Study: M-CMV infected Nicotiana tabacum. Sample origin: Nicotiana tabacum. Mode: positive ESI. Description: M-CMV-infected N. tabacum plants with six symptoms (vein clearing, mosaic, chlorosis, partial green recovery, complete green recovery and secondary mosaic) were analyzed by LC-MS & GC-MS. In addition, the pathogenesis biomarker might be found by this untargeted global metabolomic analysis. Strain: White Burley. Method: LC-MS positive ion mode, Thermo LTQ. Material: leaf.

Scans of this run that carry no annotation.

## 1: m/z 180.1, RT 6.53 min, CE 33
strong (>30%): 133.0 133.9 163.1
medium (5-30%): 132.0 135.0 151.0 161.1 162.2
weak (<5%): 145.0 146.9 147.9 152.1 180.1

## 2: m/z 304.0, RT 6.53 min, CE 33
strong (>30%): 287.0
medium (5-30%): 199.0 286.3
weak (<5%): 111.1 271.0 271.9 285.3

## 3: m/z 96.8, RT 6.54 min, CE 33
strong (>30%): 95.8 96.9

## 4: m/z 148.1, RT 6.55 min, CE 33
strong (>30%): 101.9 129.0 130.0
medium (5-30%): 100.9 118.8 121.0 131.1
weak (<5%): 73.9 88.0 147.9

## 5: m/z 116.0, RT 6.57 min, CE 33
strong (>30%): 83.8 116.0
medium (5-30%): 96.9
weak (<5%): 86.7

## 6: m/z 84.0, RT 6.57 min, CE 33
strong (>30%): 83.9
weak (<5%): 83.1

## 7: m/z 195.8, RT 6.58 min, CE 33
strong (>30%): 163.8
weak (<5%): 181.6

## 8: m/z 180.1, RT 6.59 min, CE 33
strong (>30%): 133.1 134.1 163.0
medium (5-30%): 132.0 135.0 150.9 161.0 162.0
weak (<5%): 123.0 146.9 147.9 152.0

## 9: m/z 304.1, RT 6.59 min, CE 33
strong (>30%): 286.9
medium (5-30%): 199.1
weak (<5%): 285.6

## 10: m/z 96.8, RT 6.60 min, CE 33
strong (>30%): 95.9 96.9

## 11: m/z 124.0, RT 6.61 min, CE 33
strong (>30%): 107.0 123.9
medium (5-30%): 67.9
weak (<5%): 95.0 106.1

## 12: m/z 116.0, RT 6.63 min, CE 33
strong (>30%): 83.9 115.9
weak (<5%): 87.0 88.0 96.9

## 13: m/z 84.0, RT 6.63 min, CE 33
strong (>30%): 83.9

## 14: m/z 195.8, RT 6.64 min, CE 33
strong (>30%): 163.9
medium (5-30%): 163.2
weak (<5%): 181.8

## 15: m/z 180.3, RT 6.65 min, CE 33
strong (>30%): 133.0 134.1 163.0
medium (5-30%): 132.0 135.0 160.9 162.2
weak (<5%): 136.0 146.9 148.0 151.1 152.1

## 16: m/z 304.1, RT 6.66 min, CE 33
strong (>30%): 286.9
medium (5-30%): 199.1 286.3

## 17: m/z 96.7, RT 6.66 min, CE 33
strong (>30%): 96.0 96.9

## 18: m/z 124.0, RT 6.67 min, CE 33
strong (>30%): 106.9 124.0
medium (5-30%): 67.9 106.1
weak (<5%): 94.9

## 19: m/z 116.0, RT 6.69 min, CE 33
strong (>30%): 83.9 115.9
medium (5-30%): 96.9
weak (<5%): 86.9 97.9

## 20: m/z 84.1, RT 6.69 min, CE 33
strong (>30%): 83.9

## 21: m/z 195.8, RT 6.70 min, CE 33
strong (>30%): 163.9
medium (5-30%): 162.9
weak (<5%): 178.0 181.8

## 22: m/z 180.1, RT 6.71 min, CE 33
strong (>30%): 133.0 134.1 163.0
medium (5-30%): 132.0 135.0 146.9 151.0 161.0 162.1
weak (<5%): 122.9 147.9 152.0 180.1

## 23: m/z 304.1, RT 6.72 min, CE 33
strong (>30%): 286.9
medium (5-30%): 199.2 286.3
weak (<5%): 110.9 285.1

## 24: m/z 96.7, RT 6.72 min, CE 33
strong (>30%): 96.9
weak (<5%): 78.9

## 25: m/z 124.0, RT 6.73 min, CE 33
strong (>30%): 107.0 123.9
medium (5-30%): 67.8
weak (<5%): 94.8 106.0

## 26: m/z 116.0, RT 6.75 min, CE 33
strong (>30%): 83.8 115.9
medium (5-30%): 97.0
weak (<5%): 86.9 87.9

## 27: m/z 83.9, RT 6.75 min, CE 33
strong (>30%): 84.0

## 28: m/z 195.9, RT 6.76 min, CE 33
strong (>30%): 163.9
medium (5-30%): 163.1 181.7
weak (<5%): 177.0 178.0

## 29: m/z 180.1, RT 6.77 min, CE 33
strong (>30%): 132.9 134.0 163.0
medium (5-30%): 132.0 135.1 146.9 160.8 161.9
weak (<5%): 136.0 145.1 148.0 151.1 152.0 180.0

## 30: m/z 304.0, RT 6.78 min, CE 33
strong (>30%): 286.9
medium (5-30%): 199.1 286.1

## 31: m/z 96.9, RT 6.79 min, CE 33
strong (>30%): 96.9
weak (<5%): 79.0

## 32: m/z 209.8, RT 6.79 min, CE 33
strong (>30%): 177.7
medium (5-30%): 135.0 164.0 191.0 192.2 192.9 195.8
weak (<5%): 134.1 163.1 175.0 181.1

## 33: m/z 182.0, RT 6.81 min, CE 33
strong (>30%): 133.0 134.1 135.1
medium (5-30%): 136.1 148.9 163.0 164.0
weak (<5%): 104.9 149.8 161.9 165.0

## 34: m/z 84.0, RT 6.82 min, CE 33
strong (>30%): 83.9

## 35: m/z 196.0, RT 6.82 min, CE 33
strong (>30%): 164.1
medium (5-30%): 163.2
weak (<5%): 177.0 178.0 179.0 181.7

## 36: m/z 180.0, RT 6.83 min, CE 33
strong (>30%): 133.0 134.0 163.1
medium (5-30%): 123.1 132.0 135.0 146.9 151.0 161.1 162.2
weak (<5%): 131.3 148.0 152.1 160.5 180.1

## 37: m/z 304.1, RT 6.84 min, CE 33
strong (>30%): 286.9
medium (5-30%): 199.2 286.3

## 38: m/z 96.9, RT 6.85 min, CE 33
strong (>30%): 96.9
weak (<5%): 78.8

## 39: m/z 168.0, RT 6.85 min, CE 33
strong (>30%): 120.8 149.9 151.0
medium (5-30%): 83.9 121.9 135.0 139.0 140.1 149.0 167.9
weak (<5%): 84.9 107.0 110.8 122.9 124.9 129.8 130.9 132.0 132.9 136.0 141.2 148.3 152.5

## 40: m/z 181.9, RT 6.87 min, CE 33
strong (>30%): 133.1 134.0 135.0
medium (5-30%): 136.0 148.9 163.1 164.0
weak (<5%): 149.9 162.0 165.1

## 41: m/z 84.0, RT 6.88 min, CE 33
strong (>30%): 83.9

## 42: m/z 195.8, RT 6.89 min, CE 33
strong (>30%): 163.9
medium (5-30%): 163.0 177.2 178.1 181.7
weak (<5%): 179.0

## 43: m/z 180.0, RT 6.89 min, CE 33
strong (>30%): 133.0 134.0 163.0
medium (5-30%): 132.0 135.1 146.8 151.0 161.0 162.1
weak (<5%): 123.0 147.9 151.9 180.0

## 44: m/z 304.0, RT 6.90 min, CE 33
strong (>30%): 287.0
medium (5-30%): 199.0 286.4
weak (<5%): 111.0 285.1

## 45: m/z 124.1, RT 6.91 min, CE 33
strong (>30%): 106.9 123.9
medium (5-30%): 68.0
weak (<5%): 56.9 95.0

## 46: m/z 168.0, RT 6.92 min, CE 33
strong (>30%): 120.9 149.2 150.0 151.0
medium (5-30%): 83.9 84.9 122.0 134.9 138.9 140.0 167.8
weak (<5%): 107.1 123.0 125.0 125.9 130.0 130.9 131.9 136.0 148.5

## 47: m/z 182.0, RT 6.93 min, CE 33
strong (>30%): 133.0 134.0 135.0
medium (5-30%): 136.1 163.1 164.0
weak (<5%): 148.9 162.0 165.0

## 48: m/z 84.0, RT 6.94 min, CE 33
strong (>30%): 83.9

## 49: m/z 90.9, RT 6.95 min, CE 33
strong (>30%): 90.8
medium (5-30%): 72.9
weak (<5%): 61.9

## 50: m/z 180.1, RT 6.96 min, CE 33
strong (>30%): 133.0 134.0 163.0
medium (5-30%): 131.9 134.9 151.1 161.0 162.0
weak (<5%): 145.1 147.0 152.1 180.1

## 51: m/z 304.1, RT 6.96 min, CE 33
strong (>30%): 287.0
medium (5-30%): 199.2 286.4
weak (<5%): 111.0 285.5
